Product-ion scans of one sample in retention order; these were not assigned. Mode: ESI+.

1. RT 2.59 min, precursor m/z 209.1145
85.022 [8.7]; 93.064 [10.8]; 99.072 [9.9]; 105.028 [15.9]; 106.038 [7.5]; 121.064 [8.1]; 131.048 [7.8]; 133.094 [6.9]; 149.059 [17.4]; 151.107 [10.2]; 153.088 [7.8]; 155.965 [7.2]; 163.147 [14.4]; 165.084 [8.7]; 165.141 [7.8]; 167.136 [8.1]; 173.132 [11.1]; 191.058 [9.9]; 193.083 [9.3]; 193.129 [7.2]; 207.111 [9.6]; 209.114 [100.0]

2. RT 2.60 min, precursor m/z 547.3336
89.055 [91.8]; 133.085 [98.6]; 145.084 [10.2]; 177.110 [54.4]; 181.048 [28.7]; 221.140 [14.4]; 233.077 [13.7]; 249.090 [11.8]; 261.110 [14.1]; 267.159 [16.9]; 286.023 [9.8]; 288.087 [12.1]; 291.124 [10.2]; 303.086 [9.6]; 335.147 [10.2]; 337.103 [55.4]; 338.117 [21.2]; 383.150 [11.4]; 401.157 [9.1]; 459.270 [13.0]; 545.201 [100.0]; 547.337 [63.1]

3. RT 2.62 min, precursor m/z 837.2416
156.009 [20.6]; 249.112 [8.7]; 267.121 [3.6]; 285.021 [100.0]; 286.024 [17.4]; 287.018 [37.2]; 288.022 [4.9]

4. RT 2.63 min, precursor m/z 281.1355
105.030 [19.7]; 122.036 [20.4]; 123.039 [55.1]; 123.118 [36.1]; 143.094 [24.5]; 156.001 [19.1]; 161.004 [22.5]; 163.035 [21.8]; 165.086 [33.3]; 189.011 [19.7]; 194.087 [20.4]; 196.135 [18.4]; 225.102 [25.9]; 226.145 [21.8]; 231.038 [27.2]; 235.068 [23.8]; 247.135 [23.1]; 258.177 [21.8]; 263.134 [100.0]; 264.132 [38.8]; 265.142 [26.5]; 269.013 [21.1]

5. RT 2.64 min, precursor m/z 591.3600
89.055 [76.0]; 133.084 [100.0]; 134.082 [18.5]; 137.057 [9.7]; 151.039 [15.7]; 177.111 [36.8]; 221.135 [15.4]; 249.108 [11.4]; 265.169 [14.3]; 273.107 [9.5]; 293.139 [9.7]; 307.153 [11.2]; 309.197 [10.4]; 335.154 [11.4]; 337.113 [27.8]; 340.118 [9.5]; 351.178 [13.1]; 353.194 [16.6]; 445.189 [14.3]; 471.105 [9.3]; 589.237 [10.2]; 591.366 [78.1]

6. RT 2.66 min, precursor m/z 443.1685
151.041 [11.8]; 179.126 [5.2]; 195.070 [5.0]; 202.113 [7.7]; 204.111 [5.2]; 211.151 [5.2]; 233.083 [5.7]; 237.112 [6.3]; 248.127 [4.6]; 276.128 [4.9]; 293.141 [7.1]; 303.088 [14.3]; 307.197 [4.7]; 315.062 [6.1]; 323.043 [4.6]; 323.187 [5.4]; 409.168 [5.5]; 423.006 [5.5]; 425.184 [5.4]; 441.255 [13.7]; 441.311 [8.3]; 443.172 [100.0]

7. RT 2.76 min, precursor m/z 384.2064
133.090 [3.3]; 160.135 [3.6]; 166.089 [4.6]; 177.108 [3.3]; 195.100 [5.7]; 223.134 [8.6]; 233.155 [3.4]; 241.008 [3.3]; 244.080 [3.4]; 245.137 [5.1]; 280.081 [4.3]; 281.075 [4.4]; 290.101 [3.5]; 321.148 [4.1]; 326.159 [3.9]; 331.056 [4.1]; 360.972 [5.0]; 364.081 [5.7]; 381.695 [6.2]; 382.187 [8.4]; 382.221 [6.7]; 384.203 [100.0]

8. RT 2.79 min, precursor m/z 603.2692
209.048 [2.2]; 227.060 [4.9]; 245.070 [11.0]; 263.080 [10.0]; 415.164 [100.0]; 416.167 [20.9]; 417.170 [4.5]; 433.178 [3.1]

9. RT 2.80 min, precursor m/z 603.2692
227.059 [7.1]; 245.069 [11.5]; 263.079 [11.2]; 415.164 [100.0]; 416.168 [19.4]; 417.166 [3.9]; 433.174 [4.0]

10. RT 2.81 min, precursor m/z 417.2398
87.037 [10.9]; 89.055 [67.5]; 133.081 [50.0]; 144.074 [42.6]; 166.088 [68.8]; 177.111 [51.4]; 188.103 [65.3]; 219.103 [12.3]; 221.034 [9.8]; 221.165 [9.8]; 232.129 [24.6]; 245.070 [38.0]; 263.082 [50.3]; 267.070 [16.9]; 267.089 [16.4]; 310.189 [13.9]; 373.159 [12.3]; 381.188 [10.1]; 401.151 [27.3]; 415.099 [19.9]; 415.166 [100.0]; 417.237 [13.9]

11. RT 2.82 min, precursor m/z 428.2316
87.038 [4.2]; 133.082 [5.5]; 144.074 [7.4]; 151.044 [4.1]; 156.001 [3.7]; 179.109 [3.0]; 189.074 [3.1]; 210.115 [3.6]; 232.082 [5.0]; 233.065 [4.4]; 234.086 [4.4]; 261.040 [4.3]; 265.160 [3.2]; 283.087 [3.5]; 330.173 [3.1]; 347.283 [3.7]; 355.195 [4.1]; 417.239 [4.6]; 425.727 [5.4]; 426.104 [3.3]; 426.223 [7.3]; 428.230 [100.0]

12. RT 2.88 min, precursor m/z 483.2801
89.056 [95.4]; 131.069 [10.9]; 133.083 [100.0]; 144.075 [61.3]; 155.096 [13.7]; 166.090 [74.0]; 177.112 [56.4]; 188.104 [86.1]; 199.129 [15.9]; 210.119 [34.7]; 221.137 [43.3]; 232.130 [26.8]; 243.117 [11.3]; 254.143 [28.6]; 265.162 [11.7]; 309.173 [10.3]; 441.093 [10.7]; 480.210 [10.3]; 480.252 [10.3]; 481.254 [37.3]; 481.299 [20.4]; 483.284 [20.4]

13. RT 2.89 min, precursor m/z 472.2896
80.049 [18.4]; 87.040 [18.7]; 89.054 [91.1]; 102.062 [17.5]; 111.069 [11.7]; 124.075 [31.3]; 133.084 [100.0]; 137.093 [12.6]; 155.097 [47.5]; 159.053 [11.4]; 164.099 [12.3]; 177.111 [53.1]; 199.127 [11.7]; 221.141 [18.4]; 243.148 [18.1]; 289.174 [14.4]; 307.166 [12.6]; 314.088 [12.3]; 419.229 [10.7]; 461.764 [22.4]; 469.269 [38.4]; 470.163 [12.3]

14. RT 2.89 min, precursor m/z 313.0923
85.023 [6.0]; 85.063 [7.2]; 95.079 [6.2]; 123.102 [6.4]; 143.102 [6.0]; 147.113 [6.8]; 149.058 [100.0]; 151.038 [18.5]; 151.073 [7.2]; 152.040 [8.5]; 186.071 [7.0]; 207.105 [8.7]; 211.072 [8.7]; 220.140 [5.7]; 235.118 [6.6]; 279.167 [6.2]; 279.199 [11.5]; 289.122 [6.2]; 296.139 [6.6]; 297.206 [6.0]; 300.055 [6.0]; 311.147 [24.0]

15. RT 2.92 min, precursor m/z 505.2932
89.056 [27.5]; 133.081 [25.2]; 144.073 [18.2]; 160.988 [18.1]; 166.090 [15.5]; 177.109 [25.7]; 197.020 [7.8]; 221.140 [10.0]; 233.076 [17.0]; 234.080 [11.8]; 249.043 [14.1]; 267.051 [16.7]; 285.064 [22.4]; 293.137 [6.8]; 295.048 [100.0]; 295.192 [10.3]; 299.050 [7.7]; 313.060 [58.4]; 314.063 [11.6]; 459.135 [7.0]; 503.277 [8.2]; 505.288 [8.9]

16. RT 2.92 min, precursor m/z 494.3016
89.054 [26.3]; 124.079 [10.3]; 133.084 [8.5]; 146.092 [10.8]; 155.096 [17.2]; 177.111 [10.1]; 221.138 [17.0]; 233.080 [26.5]; 249.046 [10.8]; 267.052 [29.2]; 273.104 [12.1]; 283.086 [21.7]; 283.152 [9.2]; 285.018 [14.1]; 285.063 [43.1]; 301.097 [100.0]; 303.031 [96.2]; 305.030 [13.0]; 311.079 [10.1]; 319.106 [19.7]; 390.111 [12.3]; 459.131 [60.1]

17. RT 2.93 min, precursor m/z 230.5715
100.989 [2.1]; 105.030 [100.0]; 106.034 [11.6]; 145.017 [11.3]; 149.057 [20.1]; 150.061 [21.4]; 160.991 [10.4]; 163.026 [19.8]; 165.991 [2.7]; 179.000 [21.0]; 181.037 [7.0]; 197.012 [32.0]; 198.016 [2.5]; 207.053 [22.7]; 212.099 [3.8]; 215.023 [34.0]; 225.064 [18.9]

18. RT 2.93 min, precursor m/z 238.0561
82.032 [3.3]; 90.941 [5.9]; 105.030 [100.0]; 106.031 [4.9]; 107.088 [3.5]; 149.059 [40.2]; 150.059 [6.6]; 150.983 [3.0]; 151.113 [3.0]; 163.071 [3.2]; 182.977 [5.1]; 194.977 [4.2]; 196.955 [3.2]; 200.976 [3.6]; 211.098 [6.8]; 212.982 [7.8]; 219.145 [5.9]; 220.989 [3.2]; 221.121 [4.0]; 229.103 [5.1]; 230.087 [3.1]; 230.989 [3.1]

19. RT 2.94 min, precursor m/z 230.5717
77.033 [3.1]; 105.029 [100.0]; 106.034 [7.1]; 143.033 [2.3]; 145.018 [14.4]; 149.058 [33.8]; 150.061 [25.7]; 160.991 [19.2]; 163.028 [13.7]; 175.064 [2.6]; 179.001 [20.1]; 180.002 [5.9]; 181.037 [6.0]; 197.011 [47.1]; 198.010 [4.7]; 202.014 [3.9]; 207.052 [17.6]; 209.060 [3.6]; 212.098 [3.5]; 215.026 [31.1]; 216.027 [2.8]; 225.063 [22.0]

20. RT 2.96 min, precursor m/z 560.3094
89.056 [5.4]; 133.082 [5.6]; 166.089 [3.6]; 175.096 [2.2]; 177.109 [8.6]; 221.142 [2.2]; 233.079 [6.3]; 347.174 [2.3]; 348.189 [2.3]; 349.198 [3.3]; 351.174 [7.6]; 351.219 [2.4]; 453.188 [2.2]; 525.390 [2.3]; 530.596 [2.5]; 549.322 [2.9]; 549.837 [2.9]; 557.258 [2.4]; 557.303 [3.2]; 557.828 [7.4]; 558.327 [3.2]; 560.311 [100.0]

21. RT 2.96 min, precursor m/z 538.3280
87.039 [28.2]; 89.056 [68.5]; 102.061 [22.1]; 121.101 [28.7]; 133.084 [100.0]; 134.086 [21.6]; 155.101 [65.2]; 175.094 [26.0]; 177.110 [96.1]; 188.104 [21.0]; 199.123 [66.9]; 221.142 [45.9]; 230.067 [40.9]; 233.083 [28.7]; 251.158 [23.8]; 277.176 [28.2]; 309.170 [25.4]; 313.165 [35.9]; 329.082 [21.6]; 331.150 [21.6]; 380.110 [22.1]; 535.323 [32.0]

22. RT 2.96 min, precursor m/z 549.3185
87.041 [3.0]; 89.056 [5.2]; 133.081 [6.0]; 144.075 [2.4]; 166.088 [5.2]; 177.111 [7.1]; 210.116 [4.9]; 221.139 [3.7]; 232.128 [6.4]; 233.078 [18.5]; 323.186 [2.0]; 337.105 [100.0]; 337.203 [2.0]; 338.111 [16.8]; 339.105 [2.7]; 546.285 [2.7]; 547.256 [2.1]

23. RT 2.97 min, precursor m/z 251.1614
97.068 [2.2]; 125.057 [2.1]; 135.078 [3.9]; 136.083 [2.1]; 139.072 [2.1]; 149.130 [3.9]; 152.042 [4.5]; 153.029 [2.1]; 155.109 [2.6]; 158.985 [2.2]; 172.099 [3.4]; 177.051 [2.1]; 177.090 [2.5]; 191.106 [2.4]; 198.156 [3.2]; 204.059 [3.4]; 205.084 [1.9]; 225.850 [2.4]; 227.105 [3.6]; 232.140 [6.1]; 247.082 [4.6]; 251.162 [100.0]

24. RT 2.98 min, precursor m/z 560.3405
87.040 [16.2]; 89.057 [53.7]; 133.081 [100.0]; 155.098 [28.7]; 166.088 [16.2]; 168.104 [16.8]; 177.112 [80.1]; 199.121 [13.0]; 221.142 [23.4]; 223.131 [11.7]; 233.074 [16.0]; 247.055 [13.3]; 265.158 [17.8]; 335.190 [16.8]; 337.106 [48.1]; 351.177 [52.7]; 351.213 [23.1]; 352.181 [18.1]; 399.161 [13.0]; 447.185 [11.4]; 557.293 [16.8]; 558.326 [14.4]

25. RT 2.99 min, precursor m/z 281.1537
99.045 [6.1]; 107.046 [100.0]; 108.048 [6.8]; 131.047 [6.8]; 133.064 [61.8]; 134.067 [10.8]; 147.078 [84.8]; 147.110 [12.5]; 148.078 [14.8]; 149.023 [11.0]; 159.120 [5.9]; 160.044 [6.3]; 161.096 [29.1]; 162.096 [8.2]; 173.100 [8.2]; 181.052 [8.4]; 187.111 [76.5]; 188.114 [10.8]; 209.144 [6.1]; 223.130 [6.1]; 233.162 [8.2]; 263.139 [6.5]

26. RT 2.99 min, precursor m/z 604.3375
81.029 [2.9]; 89.054 [5.6]; 141.091 [2.5]; 144.077 [2.9]; 166.087 [2.2]; 177.111 [6.4]; 188.106 [5.8]; 210.116 [2.9]; 232.130 [2.7]; 335.184 [3.6]; 337.102 [2.3]; 349.181 [2.2]; 365.143 [2.5]; 515.245 [2.5]; 593.346 [4.0]; 593.854 [2.3]; 594.340 [3.1]; 601.337 [2.5]; 601.853 [10.6]; 602.355 [5.6]; 602.835 [5.2]; 604.336 [100.0]

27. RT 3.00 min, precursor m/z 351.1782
99.071 [4.7]; 107.055 [4.3]; 121.044 [5.8]; 137.134 [4.1]; 165.079 [5.3]; 179.108 [4.9]; 221.158 [4.4]; 235.093 [51.1]; 277.106 [14.3]; 278.174 [5.0]; 290.138 [4.1]; 293.132 [28.5]; 294.177 [4.6]; 299.203 [5.2]; 309.139 [4.7]; 326.093 [4.7]; 333.157 [6.2]; 333.207 [5.0]; 334.206 [8.9]; 349.157 [6.4]; 349.199 [42.7]; 351.179 [100.0]

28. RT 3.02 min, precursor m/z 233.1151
109.022 [11.1]; 146.944 [6.8]; 147.075 [19.1]; 157.069 [9.6]; 159.108 [8.6]; 165.040 [9.9]; 178.035 [10.5]; 179.062 [8.9]; 202.099 [13.6]; 230.197 [4.9]; 233.114 [100.0]

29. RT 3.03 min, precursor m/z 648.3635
89.056 [14.1]; 133.084 [50.9]; 155.096 [10.3]; 177.094 [16.8]; 177.112 [20.8]; 199.123 [18.5]; 221.138 [14.3]; 243.153 [14.1]; 259.087 [10.5]; 265.166 [10.1]; 277.104 [18.2]; 305.135 [10.9]; 335.190 [18.9]; 337.065 [12.2]; 337.105 [81.1]; 338.116 [12.2]; 395.246 [9.9]; 443.197 [10.9]; 637.874 [16.1]; 645.883 [22.9]; 646.383 [14.3]; 648.362 [100.0]

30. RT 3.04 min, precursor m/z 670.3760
133.083 [27.4]; 149.096 [9.3]; 151.077 [18.1]; 159.077 [11.4]; 177.108 [15.4]; 188.106 [11.8]; 199.137 [12.7]; 219.122 [9.3]; 221.137 [11.4]; 251.162 [8.9]; 319.219 [9.9]; 321.178 [9.1]; 327.136 [9.1]; 351.187 [11.0]; 409.228 [8.9]; 411.262 [11.0]; 591.138 [11.0]; 635.969 [9.5]; 659.380 [9.9]; 659.887 [9.1]; 667.874 [26.6]; 670.374 [100.0]

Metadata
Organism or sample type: Homo sapiens
MS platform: maXis
Material: skin
Clinical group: healthy
Project: DrugMetabolism
